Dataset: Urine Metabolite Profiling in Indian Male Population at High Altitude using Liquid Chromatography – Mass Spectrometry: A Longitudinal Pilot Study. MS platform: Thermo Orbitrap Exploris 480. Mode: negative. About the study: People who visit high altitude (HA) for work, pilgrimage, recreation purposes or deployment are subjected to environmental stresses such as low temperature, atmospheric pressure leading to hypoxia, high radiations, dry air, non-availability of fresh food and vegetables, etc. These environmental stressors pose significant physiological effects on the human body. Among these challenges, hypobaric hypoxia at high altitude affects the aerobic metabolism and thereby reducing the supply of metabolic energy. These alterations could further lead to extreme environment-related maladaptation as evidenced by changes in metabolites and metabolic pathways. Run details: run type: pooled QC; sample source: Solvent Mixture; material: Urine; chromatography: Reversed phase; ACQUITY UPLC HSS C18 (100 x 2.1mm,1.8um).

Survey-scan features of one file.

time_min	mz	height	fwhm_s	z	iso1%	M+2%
0.03	336.8575	4.5e6	3	-	-	-
0.03	180.8989	4.4e6	4	1	3	-
0.03	326.8287	2.8e6	3	-	-	-
0.08	128.0350	4.9e6	4	-	-	-
0.08	126.8807	2.7e6	12	-	-	-
0.15	119.0347	3.2e6	11	-	-	-
0.15	127.0146	2.0e6	9	-	-	-
0.24	127.0146	2.2e6	12	-	-	-
0.26	119.0347	3.2e6	33	-	-	-
0.28	205.8388	2.6e6	31	-	-	-
0.28	193.8148	2.3e6	14	-	-	-
0.28	116.9283	2.2e6	27	-	-	-
0.38	128.0350	4.9e6	6	-	-	-
0.49	127.0146	2.2e6	20	-	-	-
0.51	179.0536	1.9e6	15	-	-	-
0.54	193.8148	2.0e6	12	-	-	-
0.57	126.0306	4.3e6	14	-	-	-
0.59	257.8181	1.9e6	33	-	-	-
0.59	255.8210	1.9e6	31	-	-	-
0.61	162.8384	7.9e6	7	-	-	-
0.62	148.9492	4.5e6	6	1	13	43
0.62	392.8864	3.3e6	4	1	25	51
0.62	278.9065	3.2e6	6	-	-	-
0.62	252.9002	2.9e6	3	-	-	-
0.62	254.8975	2.6e6	3	-	-	-
0.64	262.9290	1.6e7	5	1	24	58
0.64	516.8951	1.3e7	4	1	46	36
0.64	500.9177	1.1e7	4	1	53	51
0.64	130.9833	8.9e6	6	1	14	14
0.64	532.8726	4.1e6	4	1	35	29
0.64	376.9088	3.8e6	4	1	41	64
0.64	146.9607	3.1e6	5	-	-	-
0.64	630.8749	2.8e6	4	-	-	-
0.64	602.8803	2.6e6	4	-	-	-
0.64	586.9030	2.5e6	4	1	57	67
0.64	614.8975	2.4e6	4	1	62	-
0.64	472.9227	2.3e6	4	-	-	-
0.66	418.8929	3.7e6	5	1	17	13
0.66	304.9127	2.4e6	5	-	-	-
0.66	156.9623	2.0e6	3	-	-	-
0.66	276.9528	1.8e6	5	-	-	-
0.67	174.9554	1.3e7	6	-	-	-
0.67	114.9885	8.0e6	6	1	12	-
0.67	159.9787	5.8e6	6	-	-	-
0.67	584.8823	2.8e6	3	-	-	-
0.67	540.9099	2.1e6	3	-	-	-
0.67	456.9215	1.9e6	4	-	-	-
0.71	112.9854	1.4e7	3	-	-	-
0.72	238.9000	1.3e7	3	-	-	-
0.72	216.9181	1.1e7	3	-	-	-
0.72	260.8818	5.6e6	3	-	-	-
0.72	164.9564	4.4e6	3	-	-	-
0.72	336.8767	4.3e6	3	-	-	-
0.72	358.8584	3.7e6	3	-	-	-
0.74	296.8587	3.0e6	3	-	-	-
0.74	176.9001	2.9e6	5	-	-	-
0.74	312.8325	2.4e6	4	-	-	-
0.74	156.9153	2.3e6	5	-	-	-
0.75	154.9277	8.3e6	7	-	-	-
0.75	234.8585	2.6e6	4	-	-	-
0.77	234.8679	2.5e6	4	-	-	-
0.77	108.9018	2.0e6	4	-	-	-
0.77	236.8650	1.8e6	4	-	-	-
0.79	154.0617	1.0e7	6	1	6	-
0.79	187.0371	9.3e6	4	-	-	-
0.79	119.9467	7.2e6	4	-	-	-
0.79	219.0446	3.5e6	5	-	-	-
0.79	156.9247	3.1e6	6	-	-	-
0.79	121.9438	2.2e6	6	-	-	-
0.79	146.9655	2.2e6	3	-	-	-
0.80	217.0476	1.0e7	5	-	-	-
0.80	245.0423	5.4e6	6	-	-	-
0.80	185.0215	5.2e6	7	-	-	-
0.80	216.9275	5.1e6	6	-	-	-
0.80	181.0711	4.3e6	7	-	-	-
0.80	189.0342	3.5e6	6	-	-	-
0.80	279.0518	3.3e6	4	-	-	-
0.80	145.0614	3.3e6	6	-	-	-
0.80	124.0071	2.6e6	8	-	-	-
0.80	323.0779	2.4e6	4	-	-	-
0.80	336.8860	1.8e6	5	-	-	-
0.82	256.0583	1.5e7	5	-	-	-
0.82	132.0299	1.1e7	5	-	-	-
0.82	308.0975	9.5e6	5	1	14	-
0.82	131.0346	8.7e6	5	-	-	-
0.82	193.0346	7.3e6	6	1	6	-
0.82	110.0357	5.9e6	4	-	-	-
0.82	236.0225	5.8e6	4	-	-	-
0.82	347.0736	5.6e6	5	-	-	-
0.82	404.1029	5.1e6	4	-	-	-
0.82	211.0273	5.1e6	4	-	-	-
0.82	269.0535	5.0e6	5	-	-	-
0.82	258.0553	4.9e6	5	-	-	-
0.82	157.0361	4.7e6	6	-	-	-
0.82	114.0194	4.3e6	8	-	-	-
0.82	289.0684	4.1e6	5	-	-	-
0.82	105.0191	4.0e6	6	-	-	-
0.82	251.0511	4.0e6	4	-	-	-
0.82	176.0380	3.4e6	7	-	-	-
0.82	189.0874	3.4e6	5	-	-	-
0.82	132.9459	3.2e6	6	-	-	-
0.82	233.0769	3.2e6	5	-	-	-
0.82	314.9041	3.2e6	5	-	-	-
0.82	267.0711	2.7e6	5	-	-	-
0.82	293.0674	2.4e6	5	-	-	-
0.82	275.0528	2.2e6	5	-	-	-
0.82	213.0163	2.2e6	7	-	-	-
0.82	326.0637	2.1e6	5	-	-	-
0.82	236.0766	2.0e6	4	-	-	-
0.82	349.0706	1.9e6	5	-	-	-
0.82	171.0405	1.9e6	6	-	-	-
0.82	160.0609	1.8e6	5	-	-	-
0.84	178.0503	1.3e7	7	-	-	-
0.84	194.9457	1.2e7	4	-	-	-
0.84	300.0383	1.1e7	9	1	13	-
0.84	290.0870	1.1e7	5	1	12	-
0.84	439.0840	9.6e6	5	-	-	-
0.84	144.0296	8.5e6	4	1	12	-
0.84	258.0739	8.2e6	4	-	-	-
0.84	176.9353	6.9e6	6	-	-	-
0.84	209.0294	5.5e6	5	-	-	-
0.84	196.0719	5.2e6	4	-	-	-
0.84	185.0560	4.9e6	4	-	-	-
0.84	361.0892	4.8e6	7	1	18	47
0.84	201.0528	4.7e6	6	-	-	-
0.84	259.0924	4.0e6	4	-	-	-
0.84	539.1364	3.0e6	10	-	-	-
0.84	203.1029	2.9e6	5	-	-	-
0.84	203.0665	2.6e6	4	-	-	-
0.84	287.0509	2.5e6	9	-	-	-
0.84	309.0814	2.4e6	4	-	-	-
0.84	113.0242	2.4e6	14	-	-	-
0.84	222.0974	2.3e6	4	-	-	-
0.84	260.0709	2.0e6	5	-	-	-
0.84	186.0513	1.9e6	4	-	-	-
0.84	331.9834	1.9e6	4	-	-	-
0.84	143.0457	1.9e6	4	-	-	-
0.84	388.0631	1.8e6	4	-	-	-
0.84	396.1130	1.8e6	7	-	-	-
0.84	159.0769	1.8e6	10	-	-	-
0.85	129.0190	1.6e7	5	-	-	-
0.85	293.0534	8.4e6	4	-	-	-
0.85	227.1028	8.1e6	5	-	-	-
0.85	199.0371	8.0e6	7	-	-	-
0.85	132.9961	7.0e6	5	-	-	-
0.85	439.0745	6.1e6	7	1	23	-
0.85	216.9180	5.4e6	9	-	-	-
0.85	239.9996	4.5e6	5	-	-	-
0.85	174.0877	2.9e6	5	-	-	-
0.85	226.9954	2.9e6	5	-	-	-
0.85	175.0240	2.7e6	4	-	-	-
0.85	201.0342	2.5e6	7	-	-	-
0.85	234.0068	2.5e6	9	-	-	-
0.85	211.0004	2.2e6	8	-	-	-
0.85	314.8949	2.1e6	6	-	-	-
0.85	423.0891	1.9e6	5	-	-	-
0.85	318.0930	1.8e6	4	-	-	-
0.87	351.0554	1.6e7	5	1	11	-
0.87	163.0242	1.1e7	7	-	-	-
0.87	177.0398	1.0e7	8	-	-	-
0.87	216.9085	1.0e7	3	-	-	-
0.87	133.0138	7.7e6	4	-	-	-
0.87	117.0191	7.3e6	11	-	-	-
0.87	146.0454	6.2e6	9	-	-	-
0.87	310.9771	2.9e6	3	-	-	-
0.87	193.0710	2.7e6	5	-	-	-
0.87	183.0059	2.7e6	7	-	-	-
0.87	632.2019	2.5e6	7	1	34	-
0.88	310.9679	1.2e7	4	-	-	-
0.88	161.0449	7.5e6	14	-	-	-
0.88	673.2285	4.7e6	7	1	23	-
0.88	355.0439	3.8e6	5	-	-	-
0.88	406.0644	3.3e6	6	-	-	-
0.88	197.0213	3.0e6	7	-	-	-
0.88	112.0401	2.2e6	11	-	-	-
0.88	339.0917	2.1e6	6	-	-	-
0.88	202.0348	2.0e6	7	-	-	-
0.88	193.0168	2.0e6	6	-	-	-
0.88	276.1076	1.9e6	3	-	-	-
0.88	343.0523	1.9e6	10	-	-	-
0.90	601.1266	1.2e7	5	1	21	-
0.90	126.9047	1.0e7	7	-	-	-
0.90	163.0606	8.6e6	5	1	12	-
0.90	115.0034	8.2e6	6	-	-	-
0.90	336.8575	7.1e6	6	-	-	-
0.90	388.0539	6.9e6	5	-	-	-
0.90	232.8824	5.8e6	7	-	-	-
0.90	138.9702	5.8e6	5	-	-	-
0.90	196.9225	5.5e6	5	-	-	-
0.90	272.9911	5.3e6	5	-	-	-
0.90	206.9597	5.2e6	5	-	-	-
0.90	232.0930	4.3e6	7	-	-	-
0.90	139.0066	4.2e6	5	-	-	-
0.90	168.9806	3.8e6	8	-	-	-
0.90	243.0170	3.7e6	9	-	-	-
0.90	314.8759	3.5e6	4	-	-	-
0.90	218.9043	3.4e6	8	-	-	-
0.90	423.0798	2.9e6	5	-	-	-
0.90	771.1948	2.8e6	4	-	-	-
0.90	352.8311	2.6e6	4	-	-	-
0.90	336.8669	2.4e6	7	-	-	-
0.90	281.0260	2.3e6	7	-	-	-
0.90	437.0591	2.0e6	4	-	-	-
0.90	441.0188	1.8e6	6	-	-	-
0.90	449.0226	1.8e6	4	-	-	-
0.92	259.0561	1.5e7	5	-	-	-
0.92	190.0173	1.1e7	6	-	-	-
0.92	194.9597	7.6e6	4	-	-	-
0.92	252.0173	7.3e6	6	-	-	-
0.92	110.9578	6.2e6	4	-	-	-
0.92	111.0198	4.7e6	5	-	-	-
0.92	155.0093	3.9e6	6	-	-	-
0.92	103.0035	3.4e6	6	-	-	-
0.92	700.1946	3.2e6	5	-	-	-
0.92	136.9910	2.8e6	4	-	-	-
0.92	330.0601	2.6e6	6	-	-	-
0.92	270.9755	2.2e6	4	-	-	-
0.92	378.9929	1.8e6	4	-	-	-
0.92	357.0231	1.8e6	3	-	-	-
0.93	135.0295	1.3e7	7	-	-	-
0.93	367.0260	8.4e6	5	-	-	-
0.93	127.0034	7.3e6	4	-	-	-
0.93	411.0481	4.7e6	6	-	-	-
0.93	238.9833	3.9e6	5	-	-	-
0.93	165.0762	3.7e6	16	-	-	-
0.93	763.1792	3.6e6	9	1	39	-
0.93	292.9575	2.4e6	3	-	-	-
0.93	192.0328	2.1e6	8	-	-	-
0.93	165.0221	1.9e6	9	-	-	-
0.93	207.0502	1.9e6	16	-	-	-
0.95	187.0717	1.6e7	4	-	-	-
0.95	101.0242	1.4e7	5	-	-	-
0.95	267.1088	9.6e6	5	-	-	-
0.95	188.0558	9.2e6	5	-	-	-
0.95	112.0514	8.8e6	23	-	-	-
0.95	365.0758	6.5e6	5	-	-	-
0.95	158.0453	5.3e6	6	-	-	-
0.95	208.9753	3.5e6	5	-	-	-
0.95	155.0013	3.4e6	5	-	-	-
0.95	187.1081	3.0e6	7	-	-	-
0.95	262.0380	3.0e6	5	-	-	-
0.95	248.0224	2.7e6	5	-	-	-
0.95	363.1030	2.1e6	5	-	-	-
0.97	153.0301	1.5e7	5	-	-	-
0.97	281.0535	1.4e7	5	1	9	40
0.97	363.0101	7.1e6	5	-	-	-
0.97	341.0375	6.7e6	5	-	-	-
0.97	124.0071	6.0e6	7	-	-	-
0.97	122.0244	5.4e6	3	-	-	-
0.97	487.1300	4.1e6	4	-	-	-
0.97	343.0438	3.4e6	4	-	-	-
0.97	291.0823	3.2e6	5	-	-	-
0.97	215.1140	3.1e6	5	-	-	-
0.97	254.0330	3.1e6	6	-	-	-
0.97	340.0111	2.8e6	6	-	-	-
0.97	261.0717	2.5e6	4	-	-	-
0.97	250.0380	2.2e6	4	-	-	-
0.97	183.0404	2.2e6	5	-	-	-
0.97	313.0811	1.8e6	5	-	-	-
0.98	166.0140	1.3e7	5	1	8	-
0.98	245.0769	1.2e7	5	1	13	-
0.98	133.0502	1.0e7	3	-	-	-
0.98	197.0673	9.6e6	14	1	10	-
0.98	151.0607	7.5e6	26	-	-	-
0.98	128.0350	7.1e6	17	-	-	-
0.98	175.0717	5.1e6	4	-	-	-
0.98	152.9858	4.2e6	14	-	-	-
0.98	139.0145	3.6e6	5	-	-	-
0.98	343.9712	3.4e6	4	-	-	-
0.98	132.0662	2.6e6	4	-	-	-
0.98	321.9896	2.1e6	5	-	-	-
1.00	147.0294	1.2e7	14	-	-	-
1.00	235.0385	7.2e6	7	-	-	-
1.00	453.0009	5.6e6	5	-	-	-
1.00	201.1237	2.8e6	6	-	-	-
1.00	332.9497	1.9e6	3	-	-	-
1.01	288.9860	1.4e7	4	-	-	-
1.01	112.0118	1.2e7	3	1	11	-
1.01	326.9417	3.2e6	4	-	-	-
1.01	383.0452	2.5e6	4	-	-	-
1.01	436.9982	1.9e6	11	-	-	-
1.03	130.9982	5.6e6	7	-	-	-
1.03	392.0502	5.0e6	3	-	-	-
1.03	226.3881	4.4e6	6	-	-	-
1.03	220.9753	4.2e6	5	-	-	-
1.03	421.0010	3.8e6	4	-	-	-
1.03	478.9954	2.9e6	5	-	-	-
1.03	137.0352	2.3e6	6	-	-	-
1.05	191.0135	9.5e6	7	-	-	-
1.05	191.0145	8.7e6	4	-	-	-
1.05	226.3902	4.4e6	7	-	-	-
1.05	263.1026	2.1e6	112	-	-	-
1.06	433.0150	9.1e6	5	-	-	-
1.06	503.0756	5.8e6	4	-	-	-
1.06	289.0667	4.9e6	5	-	-	-
1.06	236.9701	4.3e6	6	-	-	-
1.06	336.0453	3.8e6	5	-	-	-
1.06	120.9962	3.6e6	5	-	-	-
1.06	623.0244	2.8e6	5	-	-	-
1.08	174.0401	1.5e7	4	-	-	-
1.08	381.0284	5.9e6	7	1	15	-
1.08	168.0174	4.7e6	6	-	-	-
1.08	124.0149	4.3e6	6	-	-	-
1.08	271.0561	3.4e6	11	-	-	-
1.08	467.0893	3.0e6	5	-	-	-
1.08	165.0048	2.7e6	4	-	-	-
1.08	457.0943	2.3e6	5	-	-	-
1.08	565.0565	2.2e6	4	-	-	-
1.10	286.9693	7.4e6	4	-	-	-
1.10	173.0561	5.7e6	11	-	-	-
1.10	203.9963	5.2e6	5	-	-	-
1.10	357.0298	4.4e6	3	-	-	-
1.10	248.0224	3.6e6	6	-	-	-
1.10	204.0327	1.8e6	15	-	-	-
1.11	138.0192	1.3e7	6	-	-	-
1.11	224.9701	8.4e6	4	-	-	-
1.11	129.0383	6.7e6	5	-	-	-
1.11	182.9961	6.5e6	5	-	-	-
1.11	159.0293	5.8e6	6	-	-	-
1.11	177.0398	5.3e6	9	-	-	-
1.11	442.0754	3.9e6	4	-	-	-
1.11	344.1085	3.9e6	4	-	-	-
1.11	142.0505	3.5e6	6	-	-	-
1.11	204.0869	3.4e6	7	-	-	-
1.11	399.1252	2.3e6	4	-	-	-
1.11	217.0821	1.8e6	7	-	-	-
1.11	241.0015	1.8e6	9	-	-	-
1.13	194.9266	1.0e7	17	-	-	-
1.13	116.0350	9.4e6	4	-	-	-
1.13	166.0140	8.9e6	4	-	-	-
1.13	278.0870	4.8e6	4	-	-	-
1.13	135.0308	4.5e6	4	-	-	-
1.13	317.0502	3.9e6	7	1	21	-
1.13	300.0825	3.5e6	4	-	-	-
1.13	204.0505	3.1e6	4	-	-	-
1.13	339.0310	2.8e6	6	-	-	-
1.13	217.0345	2.7e6	4	-	-	-
1.13	156.0297	2.5e6	5	-	-	-
1.13	384.0372	2.5e6	6	-	-	-
1.13	398.0493	2.4e6	4	-	-	-
1.13	337.0763	2.4e6	6	-	-	-
1.13	276.0536	1.8e6	4	-	-	-
1.14	180.0329	1.6e7	5	-	-	-
1.14	188.0016	1.6e7	4	-	-	-
1.14	216.9085	9.7e6	6	-	-	-
1.14	323.0430	4.5e6	5	-	-	-
1.14	335.0539	3.1e6	7	-	-	-
1.14	189.9809	1.9e6	4	-	-	-
1.14	478.0964	1.8e6	4	-	-	-
1.16	424.0472	1.3e7	5	1	15	11
1.16	288.9859	6.5e6	8	-	-	-
1.16	326.9417	2.9e6	6	-	-	-
1.16	522.0142	2.3e6	5	-	-	-
1.18	191.0145	7.4e6	5	-	-	-
1.18	220.9864	6.8e6	5	-	-	-
1.18	116.0350	5.6e6	7	-	-	-
1.18	421.0010	4.4e6	5	-	-	-
1.18	387.0335	3.5e6	6	-	-	-
1.18	350.1077	3.3e6	6	-	-	-
1.18	448.0749	2.8e6	5	-	-	-
1.19	115.0034	1.2e7	7	-	-	-
1.19	534.0691	4.1e6	4	-	-	-
1.19	611.1919	1.8e6	4	-	-	-
1.21	293.0325	1.2e7	5	1	12	-
1.21	240.0504	8.9e6	6	-	-	-
1.21	216.0980	6.7e6	5	-	-	-
1.21	130.0506	6.2e6	8	-	-	-
1.21	220.9753	4.1e6	7	-	-	-
1.21	440.0098	4.0e6	6	-	-	-
1.21	497.0998	3.0e6	5	-	-	-
1.21	145.0614	2.3e6	8	-	-	-
1.21	221.0658	1.8e6	11	-	-	-
1.22	238.0381	8.3e6	6	-	-	-
1.22	472.0792	4.2e6	5	-	-	-
1.22	210.0433	3.7e6	5	-	-	-
1.22	190.9650	3.4e6	5	-	-	-
1.22	102.0558	3.4e6	6	-	-	-
1.22	342.0427	2.3e6	5	-	-	-
1.24	268.9962	1.6e7	4	1	8	-
1.24	173.0924	9.9e6	4	1	7	-
1.24	173.0812	3.9e6	12	-	-	-
1.24	137.0352	3.1e6	7	-	-	-
1.24	374.1123	3.1e6	5	-	-	-
1.24	192.9803	3.0e6	5	-	-	-
1.24	236.9701	2.6e6	6	-	-	-
1.24	178.9649	2.4e6	4	-	-	-
1.24	172.0609	2.2e6	7	-	-	-
1.24	164.0380	2.2e6	5	-	-	-
1.26	303.0822	9.1e6	5	1	13	-
1.26	401.0490	7.7e6	6	1	12	-
1.26	285.0715	6.2e6	5	1	14	-
1.26	223.0272	3.1e6	4	-	-	-
1.26	419.0926	2.9e6	5	-	-	-
1.26	422.0745	2.1e6	6	-	-	-
1.26	265.0554	2.0e6	5	-	-	-
1.27	188.0557	1.3e7	11	1	8	-
1.27	258.0608	8.3e6	9	-	-	-
1.27	236.0780	2.3e6	4	-	-	-
1.29	171.0405	1.4e7	6	1	7	-
1.29	206.9960	4.7e6	6	-	-	-
